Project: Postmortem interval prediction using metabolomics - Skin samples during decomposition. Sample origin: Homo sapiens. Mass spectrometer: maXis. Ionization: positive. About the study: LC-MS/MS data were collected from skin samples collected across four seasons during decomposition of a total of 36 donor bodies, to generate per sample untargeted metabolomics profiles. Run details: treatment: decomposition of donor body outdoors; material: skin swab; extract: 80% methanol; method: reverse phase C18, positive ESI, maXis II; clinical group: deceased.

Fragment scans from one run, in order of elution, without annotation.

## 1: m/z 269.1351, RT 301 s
# 5-25%
267.143 / 267.083 / 245.043 / 242.172 / 233.158 / 225.082 / 197.119 / 193.144 / 181.124 / 179.112 / 161.137 / 161.120 / 159.087
# above 60% of base peak
269.133

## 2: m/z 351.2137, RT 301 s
# 25-60%
311.101 / 309.140 / 292.220 / 271.144 / 152.106 / 147.120 / 128.077
# above 60% of base peak
349.207 / 349.171 / 349.137 / 249.149 / 237.060 / 165.127 / 163.101

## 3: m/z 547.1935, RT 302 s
# 5-25%
545.258 / 529.328 / 388.230 / 387.239 / 359.227 / 338.104 / 338.074 / 335.217 / 307.100 / 245.142 / 233.079 / 227.131 / 189.109
# above 60% of base peak
337.102

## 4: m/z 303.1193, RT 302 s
# 5-25%
301.131 / 301.095 / 286.270 / 269.156 / 262.988 / 257.182 / 235.074 / 215.060 / 211.962 / 210.994 / 183.111 / 163.068 / 95.082
# above 60% of base peak
303.119

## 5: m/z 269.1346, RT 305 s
# 5-25%
267.188 / 267.147 / 266.993 / 251.207 / 251.173 / 237.116 / 231.026 / 229.126 / 178.100 / 159.078 / 99.083 / 93.066
# 25-60%
181.124
# above 60% of base peak
269.136

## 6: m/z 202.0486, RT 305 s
# 5-25%
185.128 / 185.085
# above 60% of base peak
202.046

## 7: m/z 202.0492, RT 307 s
# below 5%
124.041 / 113.057
# 5-25%
167.071 / 159.156 / 130.996 / 83.089
# above 60% of base peak
202.049

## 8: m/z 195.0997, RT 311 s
# 25-60%
177.073
# above 60% of base peak
167.074

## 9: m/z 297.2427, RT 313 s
# 5-25%
295.178 / 278.213 / 277.207 / 257.247 / 191.148 / 177.125 / 169.159 / 161.129 / 152.158 / 129.130 / 101.063
# 25-60%
295.207 / 280.238
# above 60% of base peak
279.232

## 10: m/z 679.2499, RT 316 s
# 5-25%
381.122 / 367.145 / 366.138 / 337.062 / 337.036
# 25-60%
337.102
# above 60% of base peak
365.135

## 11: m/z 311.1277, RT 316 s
# 5-25%
304.150 / 255.081 / 239.098 / 180.996 / 179.075
# 25-60%
309.170 / 292.199 / 277.213 / 271.245 / 215.124 / 149.053 / 147.116 / 95.045
# above 60% of base peak
295.228

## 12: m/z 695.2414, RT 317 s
# below 5%
382.059 / 337.210
# 5-25%
693.439 / 382.118 / 338.101 / 337.172
# 25-60%
337.104
# above 60% of base peak
381.128

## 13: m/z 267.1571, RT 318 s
# 5-25%
261.044 / 249.188 / 249.134 / 247.132 / 231.166 / 229.035 / 212.091 / 211.029 / 180.982 / 161.099 / 153.099 / 125.103 / 95.078
# above 60% of base peak
267.154

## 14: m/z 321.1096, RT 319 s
# 5-25%
319.176 / 318.160 / 305.185 / 283.260 / 247.092 / 243.095 / 233.112 / 227.059 / 193.099 / 188.077
# 25-60%
319.301 / 319.257 / 302.201
# above 60% of base peak
321.106

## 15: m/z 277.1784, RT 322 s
# 25-60%
259.205 / 258.173 / 181.058 / 175.079 / 96.092
# above 60% of base peak
261.187 / 259.166 / 250.176 / 234.141 / 231.043 / 206.962 / 191.085 / 135.128 / 135.110

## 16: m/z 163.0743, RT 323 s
# 5-25%
123.038 / 107.063 / 105.035 / 98.107
# above 60% of base peak
163.077

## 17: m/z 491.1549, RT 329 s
# 5-25%
476.107 / 389.088 / 371.077 / 346.070 / 335.100 / 285.063 / 267.057 / 249.042 / 197.010 / 160.986
# 25-60%
475.107 / 149.061 / 105.033
# above 60% of base peak
334.094

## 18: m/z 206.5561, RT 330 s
# below 5%
195.012 / 131.977
# 5-25%
197.011 / 189.113 / 179.001 / 113.999 / 106.036 / 105.004
# above 60% of base peak
105.034

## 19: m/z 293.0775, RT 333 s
# below 5%
291.116 / 269.137 / 267.037 / 235.161 / 207.103 / 185.030 / 184.072 / 165.091
# 5-25%
291.192 / 277.212 / 245.070 / 215.027
# 25-60%
149.062
# above 60% of base peak
293.076

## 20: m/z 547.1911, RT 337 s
# below 5%
545.166
# 5-25%
545.334 / 544.339 / 363.291 / 233.077 / 185.078 / 104.111
# 25-60%
338.107 / 184.072
# above 60% of base peak
337.102

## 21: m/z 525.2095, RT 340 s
# 5-25%
523.375 / 523.313 / 409.128 / 405.184 / 403.180 / 387.292 / 305.102 / 295.160 / 267.053 / 261.101 / 261.072 / 225.164
# 25-60%
262.110
# above 60% of base peak
525.203

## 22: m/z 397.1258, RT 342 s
# 5-25%
395.240 / 394.259 / 379.103 / 367.179 / 357.136 / 338.100 / 285.061 / 210.160 / 168.132 / 137.128 / 113.026 / 99.082
# 25-60%
170.122
# above 60% of base peak
245.068

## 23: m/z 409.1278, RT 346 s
# 25-60%
407.124 / 295.227 / 283.199 / 282.080 / 275.112 / 257.031 / 235.038 / 227.153 / 177.116 / 175.083 / 164.992 / 160.989 / 149.052
# above 60% of base peak
321.192

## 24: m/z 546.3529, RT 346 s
# below 5%
544.343
# 5-25%
338.098 / 337.061 / 233.073
# 25-60%
546.357
# above 60% of base peak
337.102 / 184.073

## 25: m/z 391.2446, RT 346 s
# 5-25%
363.045 / 349.208 / 329.206 / 305.172 / 299.078 / 287.041 / 285.071 / 184.077 / 159.022 / 141.091 / 137.128 / 123.119 / 119.053
# above 60% of base peak
391.242

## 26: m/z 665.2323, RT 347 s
# below 5%
387.213
# 5-25%
663.407 / 663.329 / 631.294 / 353.111 / 353.084 / 352.118 / 351.216 / 338.102 / 337.053 / 333.151 / 293.189
# above 60% of base peak
351.117 / 337.103

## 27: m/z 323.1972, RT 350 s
# 5-25%
321.215 / 248.245 / 212.080 / 199.091 / 181.158 / 155.018 / 155.000 / 106.034
# 25-60%
249.122 / 193.060 / 138.006
# above 60% of base peak
267.134 / 211.068 / 136.999

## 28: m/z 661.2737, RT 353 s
# below 5%
347.237 / 346.348
# 5-25%
365.137 / 349.187 / 348.166 / 348.122 / 347.209 / 346.206 / 345.185 / 338.113 / 291.096 / 149.028
# 25-60%
337.109
# above 60% of base peak
347.162

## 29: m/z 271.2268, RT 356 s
# 5-25%
255.176 / 254.151 / 241.103 / 236.207 / 217.203 / 217.185 / 161.132 / 143.016 / 140.113 / 135.020 / 111.117 / 99.082
# above 60% of base peak
271.223

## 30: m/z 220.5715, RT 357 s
# 5-25%
215.022 / 212.986 / 208.992 / 202.017 / 201.956 / 197.015 / 191.030 / 184.011 / 173.133 / 170.973 / 145.104 / 137.036 / 106.992
# above 60% of base peak
105.033

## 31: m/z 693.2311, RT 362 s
# 5-25%
691.404 / 659.400 / 407.183 / 379.162 / 379.115 / 379.078 / 377.230 / 339.111 / 325.022 / 295.231 / 184.070 / 163.083
# 25-60%
338.109
# above 60% of base peak
337.101

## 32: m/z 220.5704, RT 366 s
# below 5%
105.100
# 5-25%
164.963 / 164.083 / 146.983 / 132.971 / 106.036 / 104.986 / 88.972
# 25-60%
215.020
# above 60% of base peak
163.074 / 105.035

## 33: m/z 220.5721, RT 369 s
# 5-25%
212.979 / 200.979 / 197.018 / 177.112 / 164.071 / 164.053 / 163.047 / 105.110 / 105.009
# above 60% of base peak
163.077 / 105.034

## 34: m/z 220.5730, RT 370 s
# 5-25%
212.988 / 200.986 / 197.017 / 193.971 / 191.020 / 164.084 / 163.047 / 160.995 / 150.981 / 106.039 / 104.960 / 91.057
# 25-60%
163.075
# above 60% of base peak
105.032

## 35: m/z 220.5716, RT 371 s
# 5-25%
217.071 / 215.022 / 205.013 / 200.989 / 197.009 / 196.995 / 193.965 / 164.079 / 164.061 / 139.974 / 136.967
# 25-60%
163.078 / 105.008
# above 60% of base peak
105.034

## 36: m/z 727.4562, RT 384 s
# below 5%
724.467 / 433.225 / 383.269 / 363.158 / 337.129 / 337.099 / 331.182 / 309.195 / 289.247 / 278.084 / 150.052 / 133.086
# 5-25%
291.229
# above 60% of base peak
727.455

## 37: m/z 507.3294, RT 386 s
# below 5%
505.294 / 490.319 / 487.295 / 421.230 / 421.176 / 381.188 / 267.146 / 253.193 / 243.146 / 238.087 / 231.124 / 181.125 / 133.085
# above 60% of base peak
507.325

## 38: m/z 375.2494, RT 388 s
# below 5%
373.240 / 353.199 / 335.139 / 333.227 / 177.110 / 163.080 / 85.096
# 5-25%
371.214 / 195.117 / 179.033 / 149.057 / 125.128 / 104.042
# above 60% of base peak
375.249

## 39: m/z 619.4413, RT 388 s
# below 5%
617.347 / 379.153 / 337.096 / 325.201 / 323.238 / 321.240 / 319.176 / 265.941 / 188.105 / 99.054
# 5-25%
617.412 / 320.223 / 319.223
# above 60% of base peak
619.441

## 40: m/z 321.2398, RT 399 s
# below 5%
319.218 / 306.983 / 306.828 / 305.232 / 161.127 / 153.100 / 133.091 / 131.075
# 5-25%
151.097
# above 60% of base peak
321.237

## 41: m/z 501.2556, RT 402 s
# below 5%
499.378 / 499.328 / 446.183 / 427.185 / 400.188 / 399.190 / 372.130 / 345.148 / 345.130 / 327.136
# 5-25%
445.190 / 371.131 / 215.042
# above 60% of base peak
501.258

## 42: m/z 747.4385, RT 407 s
# 5-25%
389.167
# 25-60%
446.233
# above 60% of base peak
445.228

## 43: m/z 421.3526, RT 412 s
# 5-25%
367.195 / 349.180 / 311.119 / 293.114 / 271.261 / 237.046 / 195.123 / 177.116 / 162.976 / 133.082 / 89.056
# 25-60%
180.987
# above 60% of base peak
421.347 / 239.146

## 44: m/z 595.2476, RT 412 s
# below 5%
482.028 / 474.218 / 443.333 / 415.252 / 376.138 / 339.148 / 261.114 / 253.113 / 163.078 / 133.093
# 5-25%
473.214 / 473.172 / 375.139
# above 60% of base peak
595.250

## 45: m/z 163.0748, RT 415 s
# above 60% of base peak
163.073 / 105.035

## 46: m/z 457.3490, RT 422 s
# below 5%
442.352 / 441.717 / 347.183 / 337.230 / 328.174 / 271.055 / 220.182 / 219.151 / 179.057 / 111.043
# 5-25%
455.329 / 327.134 / 253.069
# above 60% of base peak
457.345

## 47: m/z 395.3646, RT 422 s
# 5-25%
393.250 / 377.328 / 337.103 / 275.212 / 255.196 / 223.127 / 211.103 / 196.110 / 145.098 / 127.071 / 127.058 / 97.101
# 25-60%
377.287
# above 60% of base peak
395.363

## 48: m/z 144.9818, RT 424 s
# 5-25%
123.966 / 122.968
# above 60% of base peak
121.968

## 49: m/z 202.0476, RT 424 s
# below 5%
161.041
# 5-25%
183.089 / 183.058 / 179.050
# above 60% of base peak
202.050

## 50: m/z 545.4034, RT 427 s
# below 5%
402.209 / 379.119 / 345.242 / 331.227 / 205.122
# 5-25%
543.354 / 338.108 / 311.179 / 267.120 / 233.076 / 175.138 / 117.093
# 25-60%
337.105
# above 60% of base peak
545.396

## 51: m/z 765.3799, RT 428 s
# below 5%
763.571 / 749.486 / 335.147 / 277.212
# 5-25%
763.489 / 762.488 / 451.186 / 417.306 / 365.130 / 338.101 / 142.063
# 25-60%
452.272 / 337.102
# above 60% of base peak
451.267

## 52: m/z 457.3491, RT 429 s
# below 5%
455.298 / 246.228 / 187.122 / 127.099
# 5-25%
455.349 / 439.358 / 411.365 / 396.338 / 326.298 / 325.292 / 161.130 / 147.117 / 127.081
# above 60% of base peak
457.348

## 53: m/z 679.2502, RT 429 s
# below 5%
677.481 / 337.045
# 5-25%
677.443 / 366.138 / 338.113 / 338.096
# 25-60%
337.107
# above 60% of base peak
365.135

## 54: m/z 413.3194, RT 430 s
# 5-25%
411.349 / 396.361 / 377.253 / 353.278 / 323.279 / 266.265 / 261.232 / 239.183 / 203.166 / 201.142 / 189.131 / 177.165 / 173.106
# above 60% of base peak
413.326

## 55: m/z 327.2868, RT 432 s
# below 5%
233.053 / 228.149 / 226.762 / 137.129
# 5-25%
325.279 / 325.157 / 292.288 / 292.194 / 291.259 / 269.993 / 235.189 / 140.156 / 109.104
# above 60% of base peak
325.198

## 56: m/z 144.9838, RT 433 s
# below 5%
104.054
# 5-25%
103.949
# above 60% of base peak
121.966

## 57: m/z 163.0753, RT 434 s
# 5-25%
105.036
# above 60% of base peak
163.072

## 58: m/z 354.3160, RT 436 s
# 25-60%
339.285 / 331.246 / 289.302 / 269.126 / 222.050 / 189.114 / 149.130 / 107.087 / 97.107 / 95.083
# above 60% of base peak
331.303 / 313.293 / 265.262 / 179.110

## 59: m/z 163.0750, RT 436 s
# 5-25%
106.042
# 25-60%
105.034
# above 60% of base peak
163.071

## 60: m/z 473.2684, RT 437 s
# 25-60%
417.204 / 399.197 / 315.149 / 314.998 / 287.088 / 231.010 / 203.019 / 188.128 / 173.118
# above 60% of base peak
471.329 / 455.343 / 371.189 / 343.127 / 159.034

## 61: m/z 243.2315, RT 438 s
# 5-25%
226.186 / 226.164 / 216.187 / 200.185 / 196.179 / 177.155 / 175.137 / 131.099 / 125.096 / 89.062
# above 60% of base peak
243.229

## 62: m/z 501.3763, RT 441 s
# 25-60%
498.219 / 400.106 / 357.235 / 357.201 / 331.322 / 313.287 / 313.192 / 261.108 / 227.111 / 225.089 / 217.191 / 192.108
# above 60% of base peak
499.377 / 245.140

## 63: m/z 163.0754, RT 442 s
# 25-60%
105.028
# above 60% of base peak
163.075

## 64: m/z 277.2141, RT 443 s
# 5-25%
205.101
# above 60% of base peak
259.123 / 253.018 / 229.992 / 179.095 / 167.991 / 110.112

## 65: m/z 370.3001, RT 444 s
# 5-25%
368.429 / 355.064 / 307.302 / 292.259 / 268.993 / 239.236 / 207.217 / 176.153 / 118.078 / 105.063
# 25-60%
368.337 / 351.293 / 95.049
# above 60% of base peak
370.298

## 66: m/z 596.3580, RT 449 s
# 5-25%
580.331 / 580.268 / 579.253 / 349.174 / 319.042 / 293.108 / 244.975 / 237.051 / 234.994 / 162.978
# 25-60%
505.256 / 180.987
# above 60% of base peak
579.321 / 262.992

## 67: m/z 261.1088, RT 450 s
# below 5%
221.182 / 192.043 / 184.095
# above 60% of base peak
261.106

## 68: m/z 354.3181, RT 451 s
# 25-60%
352.202 / 335.231 / 332.278 / 313.262 / 291.240 / 265.189 / 245.232 / 245.115 / 209.130 / 147.107 / 131.089
# above 60% of base peak
331.305 / 313.297 / 151.158

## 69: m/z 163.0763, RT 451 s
# 25-60%
105.036
# above 60% of base peak
163.075

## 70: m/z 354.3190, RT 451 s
# 5-25%
349.315 / 313.301 / 189.124 / 182.107 / 168.855
# 25-60%
332.302 / 331.313 / 331.283 / 275.278 / 230.144 / 179.181 / 122.051 / 75.028
# above 60% of base peak
354.323

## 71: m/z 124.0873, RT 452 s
# 5-25%
84.964
# above 60% of base peak
124.087

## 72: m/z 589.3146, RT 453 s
# 5-25%
587.356 / 411.361 / 397.221 / 397.191 / 379.191 / 329.097 / 245.102 / 205.182 / 195.144 / 175.131 / 125.102
# 25-60%
587.418 / 117.091
# above 60% of base peak
589.315

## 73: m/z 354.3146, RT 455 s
# 25-60%
349.200 / 331.254 / 331.235 / 283.269 / 267.045 / 265.256 / 222.053 / 197.134 / 147.086 / 125.135 / 114.027 / 99.064
# above 60% of base peak
331.294 / 301.291

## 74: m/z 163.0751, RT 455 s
# 5-25%
132.052
# above 60% of base peak
105.035

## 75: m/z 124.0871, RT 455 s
# 5-25%
107.089
# above 60% of base peak
124.089

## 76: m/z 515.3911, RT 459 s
# below 5%
513.267 / 477.323 / 339.293 / 273.210 / 237.116 / 213.098
# 5-25%
513.503 / 513.348 / 495.359 / 457.256 / 453.378 / 240.245 / 179.114
# above 60% of base peak
515.393

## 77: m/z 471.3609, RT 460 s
# below 5%
455.359 / 425.334 / 424.306 / 291.277 / 269.861 / 261.112 / 248.169 / 246.219 / 243.139 / 205.194 / 185.130 / 109.094
# 5-25%
453.257
# above 60% of base peak
471.362

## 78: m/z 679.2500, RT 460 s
# below 5%
675.383 / 227.122
# 5-25%
677.464 / 677.399 / 367.143 / 365.064 / 338.105 / 337.038
# 25-60%
366.141 / 337.106
# above 60% of base peak
365.134

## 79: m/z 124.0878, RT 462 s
# 5-25%
115.964
# above 60% of base peak
124.091

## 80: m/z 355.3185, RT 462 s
# 25-60%
353.297 / 353.202 / 337.239 / 335.245 / 332.281
# above 60% of base peak
331.324 / 331.290 / 314.272 / 273.083 / 266.225 / 225.145 / 197.152 / 131.094 / 97.092

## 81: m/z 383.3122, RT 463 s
# 5-25%
366.344 / 359.171 / 345.166 / 340.189 / 338.350 / 338.314 / 270.045 / 239.235 / 192.008 / 133.002 / 123.126
# 25-60%
381.294 / 97.067
# above 60% of base peak
383.313

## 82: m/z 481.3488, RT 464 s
# below 5%
479.299 / 478.344 / 465.390 / 463.362 / 443.359 / 441.464 / 321.236 / 226.126 / 189.106 / 143.072 / 138.096 / 121.072 / 95.087
# above 60% of base peak
481.346

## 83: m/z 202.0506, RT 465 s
# 5-25%
179.008 / 157.994 / 123.073
# above 60% of base peak
202.052

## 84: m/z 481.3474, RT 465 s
# above 60% of base peak
479.368 / 465.362 / 425.212 / 271.181 / 242.186 / 238.984 / 227.132 / 217.085 / 207.177 / 194.161 / 176.115 / 175.151 / 137.068 / 125.088

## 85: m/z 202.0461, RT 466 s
# 5-25%
186.065 / 177.959
# above 60% of base peak
202.045

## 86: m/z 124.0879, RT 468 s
# 5-25%
98.964
# above 60% of base peak
124.090

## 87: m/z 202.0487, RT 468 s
# 5-25%
87.034 / 83.086
# above 60% of base peak
202.046

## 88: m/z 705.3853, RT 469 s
# 5-25%
703.332 / 649.308 / 575.221 / 543.456 / 543.422 / 540.448 / 366.130 / 365.096 / 364.975 / 338.067 / 269.192 / 269.121
# above 60% of base peak
705.392 / 365.129

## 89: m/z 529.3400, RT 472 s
# 25-60%
509.268 / 486.364 / 353.185 / 325.209 / 325.109 / 245.136 / 227.136 / 223.051 / 220.051 / 172.108 / 165.062 / 163.122
# above 60% of base peak
510.392 / 509.387

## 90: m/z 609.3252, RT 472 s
# 5-25%
554.284 / 553.274 / 550.356 / 510.409 / 468.330 / 422.384 / 351.136 / 297.155 / 289.203 / 289.148 / 283.237 / 267.161 / 209.106
# above 60% of base peak
609.324

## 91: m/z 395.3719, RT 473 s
# 25-60%
287.283 / 271.269 / 245.203 / 243.213 / 233.135 / 227.172 / 187.143 / 185.132 / 165.158 / 111.034 / 95.089 / 95.053
# above 60% of base peak
201.167 / 105.073
